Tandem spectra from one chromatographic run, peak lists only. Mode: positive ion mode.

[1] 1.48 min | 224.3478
strong (>30%): 218.9850
medium (5-30%): 182.9636 190.9899 192.9874 200.9743 201.9751 202.9718 219.9858 220.9825
weak (<5%): 172.9792

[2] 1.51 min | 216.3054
strong (>30%): 158.9287 192.9786 194.9742 200.9743
medium (5-30%): 174.9679 176.9342 176.9394 186.9238 204.9345 208.9562

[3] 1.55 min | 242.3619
strong (>30%): 182.9636 198.9412 200.9743 214.9189 216.9519 218.9849 223.9905 225.9880
medium (5-30%): 184.9612 239.9680

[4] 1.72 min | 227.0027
strong (>30%): 158.9650

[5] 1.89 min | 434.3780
strong (>30%): 255.1089
medium (5-30%): 163.0611 256.1123 325.1149
weak (<5%): 164.0645 171.0662 237.0983 257.1133 417.1628

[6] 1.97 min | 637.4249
strong (>30%): 319.0712
medium (5-30%): 191.0021 255.1090 262.1472 265.0392 277.0911 283.0500 320.0746
weak (<5%): 209.0128 545.0870

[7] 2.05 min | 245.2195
strong (>30%): 186.1010 209.0933 230.0911
medium (5-30%): 176.9696 186.0773 191.0020 197.0934 204.0880 227.1040 231.0944

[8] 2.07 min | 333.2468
strong (>30%): 186.1010 230.0911 246.1181
medium (5-30%): 176.9697

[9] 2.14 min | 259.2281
strong (>30%): 244.1069
medium (5-30%): 212.0804 213.0883 223.1091 241.1197 245.1102
weak (<5%): 184.0854 211.1090

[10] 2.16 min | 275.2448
strong (>30%): 227.1040 244.1069 260.1019
medium (5-30%): 167.0825 176.9696 213.0884 229.0833 261.1051 261.1371

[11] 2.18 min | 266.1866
strong (>30%): 175.0611
medium (5-30%): 176.9697 227.1040

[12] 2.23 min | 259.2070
strong (>30%): 180.5814
medium (5-30%): 244.1068
weak (<5%): 176.9696

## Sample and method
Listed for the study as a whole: Synechococcus, environmental samples
Acquired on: solariX
Study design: Interlaboratory study of marine dissolved organic matter and algae extracts analysed by LC-MS. Samples A (with 5, 15 and 45 M additions or dilutions) and M are run in triplicate alongside a blank and a QC.
Preparation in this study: Solid-phase extraction of DOM (PPL), LC-MS/MS in positive mode on a solariX instrument.
Material: marine dissolved organic matter extract
Method: positive mode MS2, solariX
Study: DOM Interlab-LCMS 2021- Lab 023
Tags: DOM, Interlab Study
